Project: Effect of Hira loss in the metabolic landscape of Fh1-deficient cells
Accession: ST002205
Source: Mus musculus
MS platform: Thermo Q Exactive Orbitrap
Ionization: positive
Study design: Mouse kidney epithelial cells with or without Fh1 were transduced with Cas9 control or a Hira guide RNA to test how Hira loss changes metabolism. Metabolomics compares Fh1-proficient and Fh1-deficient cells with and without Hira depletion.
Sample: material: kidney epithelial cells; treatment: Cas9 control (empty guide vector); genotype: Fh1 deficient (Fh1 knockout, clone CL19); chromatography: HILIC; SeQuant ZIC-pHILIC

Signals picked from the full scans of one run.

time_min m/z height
8.54 79.021 2.3e6
8.56 212.095 6.4e8
8.56 171.113 3.5e7
8.56 194.084 1.6e7
8.56 74.060 7.7e6
8.56 124.087 6.8e6
8.56 186.124 4.5e6
8.56 125.071 3.3e6
8.58 102.055 2.2e7
8.58 423.182 9.7e6
8.58 112.087 7.9e6
8.58 235.080 3.0e6
8.65 120.065 2.0e8
8.65 234.077 4.4e7
8.65 445.164 1.0e7
8.65 212.084 4.3e6
8.65 213.094 2.9e6
8.67 102.055 2.2e7
8.67 74.060 1.4e7
8.67 121.069 8.9e6
8.67 250.051 4.4e6
8.67 214.098 4.0e6
8.69 104.070 9.5e6
8.69 331.152 2.8e6
8.71 212.087 3.1e6
8.77 124.087 4.9e6
8.79 280.091 1.1e7
8.79 104.070 1.0e7
8.79 74.060 7.2e6
8.79 491.179 2.9e6
8.81 83.060 6.7e6
8.83 132.077 2.4e6
8.85 125.071 2.4e6
8.90 90.055 2.9e6
8.94 132.066 2.9e7
8.94 343.153 3.0e6
8.96 90.091 1.2e7
8.98 126.022 1.1e8
8.98 167.048 6.4e6
8.98 446.158 3.3e6
9.00 251.036 6.8e6
9.00 79.021 2.8e6
9.04 133.074 1.1e7
9.06 104.107 3.0e6
9.08 90.055 7.7e7
9.08 343.164 2.4e7
9.10 132.077 1.4e9
9.10 133.080 6.1e7
9.10 133.074 1.3e7
9.10 263.146 5.6e6
9.10 114.066 4.8e6
9.12 90.055 8.6e7
9.12 389.179 3.0e7
9.12 101.071 1.4e7
9.17 258.121 9.8e6
9.19 515.213 4.0e7
9.19 362.083 2.4e7
9.19 262.102 2.1e7
9.19 261.604 5.3e6
9.21 258.110 1.9e9
9.21 361.087 6.5e6
9.21 104.107 5.6e6
9.21 283.110 4.3e6
9.21 124.999 4.3e6
9.23 284.106 1.8e7
9.23 537.194 6.4e6
9.25 90.055 2.7e7
9.25 280.092 1.1e7
9.25 258.099 8.2e6
9.25 83.060 7.9e6
9.25 184.073 4.0e6
9.27 129.066 1.4e7
9.29 469.197 1.7e7
9.31 491.179 4.2e6
9.31 336.087 3.5e6
9.31 110.027 3.4e6
9.40 110.027 1.6e7
9.40 104.070 1.2e7
9.40 112.087 8.2e6
9.40 120.065 5.6e6
9.40 95.060 5.1e6
9.40 146.165 3.1e6
9.42 367.164 8.7e6
9.42 129.066 5.7e6
9.42 110.071 5.2e6
9.42 321.114 3.0e6
9.44 212.084 3.3e6
9.46 124.087 4.9e6
9.48 156.077 7.4e7
9.48 95.060 4.5e6
9.48 400.243 2.3e6
9.54 104.070 1.2e7
9.54 315.158 4.5e6
9.54 349.117 2.3e6
9.60 112.087 7.7e6
9.62 124.087 5.4e6
9.64 84.044 1.5e7
9.68 147.070 6.8e6
9.71 84.044 4.3e7
9.71 130.044 4.9e6
